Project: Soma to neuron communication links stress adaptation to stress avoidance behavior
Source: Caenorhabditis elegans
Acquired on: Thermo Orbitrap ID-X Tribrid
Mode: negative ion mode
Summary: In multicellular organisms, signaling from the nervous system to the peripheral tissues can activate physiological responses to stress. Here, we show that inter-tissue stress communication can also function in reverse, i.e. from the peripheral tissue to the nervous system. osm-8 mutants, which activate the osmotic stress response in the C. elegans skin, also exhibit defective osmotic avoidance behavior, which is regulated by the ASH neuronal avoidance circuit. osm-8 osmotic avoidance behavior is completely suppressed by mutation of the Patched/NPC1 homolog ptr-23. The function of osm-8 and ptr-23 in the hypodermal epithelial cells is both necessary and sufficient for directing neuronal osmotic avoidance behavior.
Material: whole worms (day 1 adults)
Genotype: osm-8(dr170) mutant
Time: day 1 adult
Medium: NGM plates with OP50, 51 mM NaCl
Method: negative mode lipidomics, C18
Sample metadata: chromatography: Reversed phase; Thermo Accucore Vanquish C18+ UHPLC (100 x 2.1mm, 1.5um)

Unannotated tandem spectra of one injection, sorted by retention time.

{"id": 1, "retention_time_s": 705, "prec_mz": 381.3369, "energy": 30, "mz_values": [61.988,103.660,143.483,217.003,381.340], "intensity_values": [18,18,17,18,100]}

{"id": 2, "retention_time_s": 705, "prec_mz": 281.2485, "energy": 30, "mz_values": [281.141,281.182,281.249,281.312,281.330], "intensity_values": [1,1,100,1,1]}

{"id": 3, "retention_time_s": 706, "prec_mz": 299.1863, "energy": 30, "mz_values": [59.014,85.023,197.024,299.188], "intensity_values": [56,21,20,100]}

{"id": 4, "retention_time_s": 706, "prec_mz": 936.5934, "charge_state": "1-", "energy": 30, "mz_values": [141.017,291.298,343.061,437.373], "intensity_values": [100,16,17,17]}

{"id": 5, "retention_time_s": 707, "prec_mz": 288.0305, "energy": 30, "mz_values": [59.014,185.963,203.973,227.973,228.983,284.792], "intensity_values": [100,3,9,14,3,2]}

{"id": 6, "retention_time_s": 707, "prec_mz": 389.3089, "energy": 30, "mz_values": [59.014,84.954,149.569,161.584,281.087], "intensity_values": [100,5,6,5,6]}

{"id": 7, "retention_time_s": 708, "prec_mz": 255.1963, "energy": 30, "mz_values": [122.136,255.197], "intensity_values": [6,100]}

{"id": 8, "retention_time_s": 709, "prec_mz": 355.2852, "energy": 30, "mz_values": [58.960,59.014,108.120,195.226,275.751,297.244,355.290], "intensity_values": [41,100,37,36,39,40,65]}

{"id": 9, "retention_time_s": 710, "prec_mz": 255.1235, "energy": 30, "mz_values": [255.125,255.161,255.197,255.232,255.261], "intensity_values": [1,1,13,100,2]}

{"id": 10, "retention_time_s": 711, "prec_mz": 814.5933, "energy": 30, "mz_values": [158.997,241.218,242.221,243.224,244.225,288.293,289.296,290.299,291.302,468.302,528.505,738.591,739.589,740.595], "intensity_values": [3,31,32,14,3,76,100,56,19,4,3,6,12,40]}

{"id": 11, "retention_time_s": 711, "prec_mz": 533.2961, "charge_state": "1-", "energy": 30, "mz_values": [59.014,218.738,447.141,529.558], "intensity_values": [100,46,47,43]}

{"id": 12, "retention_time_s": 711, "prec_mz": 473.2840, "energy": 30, "mz_values": [52.626,59.014,87.009,160.763,247.375,261.431,473.282], "intensity_values": [12,60,17,12,11,12,100]}

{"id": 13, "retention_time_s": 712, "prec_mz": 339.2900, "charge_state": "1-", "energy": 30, "mz_values": [71.989,339.291], "intensity_values": [7,100]}

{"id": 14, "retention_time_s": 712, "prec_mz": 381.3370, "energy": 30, "mz_values": [68.462,70.125,116.167,342.294,381.340], "intensity_values": [13,13,13,13,100]}

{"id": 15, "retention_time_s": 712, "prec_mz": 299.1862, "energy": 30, "mz_values": [59.014,87.009,190.976,275.702,299.189], "intensity_values": [61,44,22,25,100]}

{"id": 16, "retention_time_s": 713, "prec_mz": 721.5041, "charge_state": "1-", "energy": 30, "mz_values": [83.706,86.848,223.280,259.234,412.919], "intensity_values": [93,89,92,100,98]}

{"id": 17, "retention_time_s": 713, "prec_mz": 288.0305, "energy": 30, "mz_values": [59.014,74.904,185.963,203.973,227.973,228.982], "intensity_values": [100,2,3,11,18,5]}

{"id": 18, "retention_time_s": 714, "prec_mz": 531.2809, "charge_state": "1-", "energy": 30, "mz_values": [59.014,86.898,214.791,236.226,505.332], "intensity_values": [100,45,44,45,48]}

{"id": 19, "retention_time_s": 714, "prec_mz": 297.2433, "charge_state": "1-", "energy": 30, "mz_values": [174.945,297.243], "intensity_values": [4,100]}

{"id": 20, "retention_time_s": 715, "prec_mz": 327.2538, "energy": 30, "mz_values": [59.014,102.994,113.061,139.015,213.149,285.272,327.256], "intensity_values": [37,26,27,19,19,27,100]}

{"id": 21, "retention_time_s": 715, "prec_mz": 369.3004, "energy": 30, "mz_values": [51.016,59.014,332.989,369.304], "intensity_values": [19,45,24,100]}

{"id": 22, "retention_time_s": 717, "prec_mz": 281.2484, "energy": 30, "mz_values": [237.186,281.249], "intensity_values": [1,100]}

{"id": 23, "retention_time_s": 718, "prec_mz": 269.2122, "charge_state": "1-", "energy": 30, "mz_values": [72.993,102.090,269.213], "intensity_values": [15,12,100]}

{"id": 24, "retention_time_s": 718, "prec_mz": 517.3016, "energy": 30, "mz_values": [59.014,106.307,133.053,280.479], "intensity_values": [100,35,31,31]}

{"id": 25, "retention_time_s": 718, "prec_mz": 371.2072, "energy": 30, "mz_values": [59.014,87.009,174.081,193.172], "intensity_values": [100,51,28,28]}

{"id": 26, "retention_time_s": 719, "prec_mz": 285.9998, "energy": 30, "mz_values": [59.014,79.003], "intensity_values": [100,25]}

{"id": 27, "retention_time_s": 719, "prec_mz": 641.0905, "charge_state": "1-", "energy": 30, "mz_values": [94.997,96.993,173.025,528.263], "intensity_values": [100,73,80,63]}

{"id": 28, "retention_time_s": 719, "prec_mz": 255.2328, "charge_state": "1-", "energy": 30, "mz_values": [87.008,255.232], "intensity_values": [1,100]}

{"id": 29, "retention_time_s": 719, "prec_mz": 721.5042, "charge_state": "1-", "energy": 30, "mz_values": [105.535,127.762,223.035,567.210], "intensity_values": [81,80,100,85]}

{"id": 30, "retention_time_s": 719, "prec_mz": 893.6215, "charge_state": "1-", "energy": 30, "mz_values": [119.436,141.017,206.224,207.468,288.293], "intensity_values": [5,100,4,5,6]}

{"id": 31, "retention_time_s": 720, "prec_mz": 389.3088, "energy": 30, "mz_values": [53.199,59.014,67.500,99.045,121.427,171.501], "intensity_values": [5,100,6,6,5,5]}

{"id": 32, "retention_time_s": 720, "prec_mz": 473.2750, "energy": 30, "mz_values": [59.014,65.902,71.931,87.009,180.141,197.014,473.281], "intensity_values": [20,5,6,9,6,6,100]}

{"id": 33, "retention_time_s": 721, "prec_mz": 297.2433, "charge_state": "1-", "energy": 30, "mz_values": [297.176,297.202,297.243,297.281], "intensity_values": [5,5,100,15]}

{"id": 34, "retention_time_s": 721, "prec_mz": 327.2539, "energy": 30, "mz_values": [59.014,276.196,327.257], "intensity_values": [53,21,100]}

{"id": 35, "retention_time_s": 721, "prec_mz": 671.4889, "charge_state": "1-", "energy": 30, "mz_values": [86.581,91.765,102.926,172.488,185.597,229.758,648.576], "intensity_values": [79,79,84,100,91,90,96]}

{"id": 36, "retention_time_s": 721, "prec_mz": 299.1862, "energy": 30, "mz_values": [59.014,67.972,87.009,152.946,217.004,233.757,299.189], "intensity_values": [93,28,44,28,48,27,100]}

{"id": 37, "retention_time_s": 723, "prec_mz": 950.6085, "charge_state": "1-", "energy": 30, "mz_values": [141.017,147.126,173.041,190.225,535.892,559.013,700.011], "intensity_values": [100,6,5,6,6,6,6]}

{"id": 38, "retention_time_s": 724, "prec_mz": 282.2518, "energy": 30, "mz_values": [134.863,207.905,228.838,282.251], "intensity_values": [7,8,8,100]}

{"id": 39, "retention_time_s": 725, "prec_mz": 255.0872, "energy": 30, "mz_values": [249.160], "intensity_values": [100]}

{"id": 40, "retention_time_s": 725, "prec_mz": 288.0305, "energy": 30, "mz_values": [59.014,109.869,185.963,203.973,227.973,228.001,228.980], "intensity_values": [100,2,4,14,15,2,2]}

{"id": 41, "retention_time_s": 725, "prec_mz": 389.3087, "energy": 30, "mz_values": [54.265,57.035,59.014,87.009], "intensity_values": [6,8,100,8]}

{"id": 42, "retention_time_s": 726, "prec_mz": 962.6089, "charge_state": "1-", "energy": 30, "mz_values": [141.017,282.197], "intensity_values": [100,6]}

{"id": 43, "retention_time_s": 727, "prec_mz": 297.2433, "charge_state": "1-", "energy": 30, "mz_values": [65.895,297.244], "intensity_values": [5,100]}

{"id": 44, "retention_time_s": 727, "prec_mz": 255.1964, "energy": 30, "mz_values": [88.119,255.197], "intensity_values": [4,100]}

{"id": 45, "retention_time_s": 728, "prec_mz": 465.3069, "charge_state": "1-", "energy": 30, "mz_values": [53.393,59.014,89.607,104.199,177.458,314.703], "intensity_values": [27,100,28,27,28,31]}

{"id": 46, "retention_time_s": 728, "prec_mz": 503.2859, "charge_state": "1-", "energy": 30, "mz_values": [59.014,113.061,127.040,354.112,387.118], "intensity_values": [100,44,43,47,41]}

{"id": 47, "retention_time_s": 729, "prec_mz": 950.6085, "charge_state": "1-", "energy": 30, "mz_values": [141.017,305.251,828.578,878.341], "intensity_values": [100,10,11,12]}

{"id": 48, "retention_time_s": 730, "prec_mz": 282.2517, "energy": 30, "mz_values": [88.029,97.066,255.781,282.251], "intensity_values": [7,8,6,100]}

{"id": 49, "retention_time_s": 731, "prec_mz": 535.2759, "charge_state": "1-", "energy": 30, "mz_values": [84.285,118.424,143.072,149.024,527.865], "intensity_values": [80,84,85,100,97]}

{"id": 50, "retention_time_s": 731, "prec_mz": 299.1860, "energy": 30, "mz_values": [59.014,87.009,143.891,217.003,299.188], "intensity_values": [50,36,24,100,62]}

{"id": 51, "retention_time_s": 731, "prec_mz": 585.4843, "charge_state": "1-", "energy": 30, "mz_values": [61.988,64.386,95.088,288.377,317.666], "intensity_values": [100,15,16,18,18]}

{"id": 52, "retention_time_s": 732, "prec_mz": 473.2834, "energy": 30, "mz_values": [56.938,59.014,61.988,62.963,97.065,143.071,150.108,292.185,429.800,473.282], "intensity_values": [10,30,11,9,10,18,10,9,10,100]}

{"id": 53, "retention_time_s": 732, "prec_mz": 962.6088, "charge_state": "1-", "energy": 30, "mz_values": [141.017,202.174,290.691,699.854], "intensity_values": [100,25,22,25]}

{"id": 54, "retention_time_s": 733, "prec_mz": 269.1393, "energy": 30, "mz_values": [97.066], "intensity_values": [100]}

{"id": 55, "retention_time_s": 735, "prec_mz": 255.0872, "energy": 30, "mz_values": [255.122,255.197,255.233,255.260], "intensity_values": [1,10,100,2]}

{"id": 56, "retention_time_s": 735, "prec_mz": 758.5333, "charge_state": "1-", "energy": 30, "mz_values": [253.217,255.234,267.233,268.236,281.251,283.265,295.264,758.527], "intensity_values": [12,36,100,22,35,30,73,52]}

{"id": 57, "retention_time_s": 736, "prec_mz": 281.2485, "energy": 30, "mz_values": [237.186,281.249], "intensity_values": [1,100]}

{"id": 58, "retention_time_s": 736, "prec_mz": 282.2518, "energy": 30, "mz_values": [62.181,99.045,239.201,282.252], "intensity_values": [7,9,7,100]}

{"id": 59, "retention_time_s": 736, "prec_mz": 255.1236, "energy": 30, "mz_values": [173.046], "intensity_values": [100]}

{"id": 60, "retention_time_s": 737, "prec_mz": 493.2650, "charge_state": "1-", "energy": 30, "mz_values": [59.014,97.092,134.142,190.117,197.776], "intensity_values": [100,36,38,38,33]}

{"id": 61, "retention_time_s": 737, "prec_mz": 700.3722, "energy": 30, "mz_values": [84.475,209.939,314.497,359.184,688.286], "intensity_values": [10,11,11,100,10]}

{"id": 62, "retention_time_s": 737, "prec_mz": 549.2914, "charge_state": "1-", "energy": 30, "mz_values": [90.797,92.315,143.037,181.268,237.639,240.586,399.634,504.548], "intensity_values": [95,88,80,90,89,90,100,88]}

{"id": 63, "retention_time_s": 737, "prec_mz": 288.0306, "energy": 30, "mz_values": [53.040,55.913,59.014,91.886,152.833,185.962,203.973,227.973,228.981], "intensity_values": [2,2,100,2,2,3,14,14,5]}
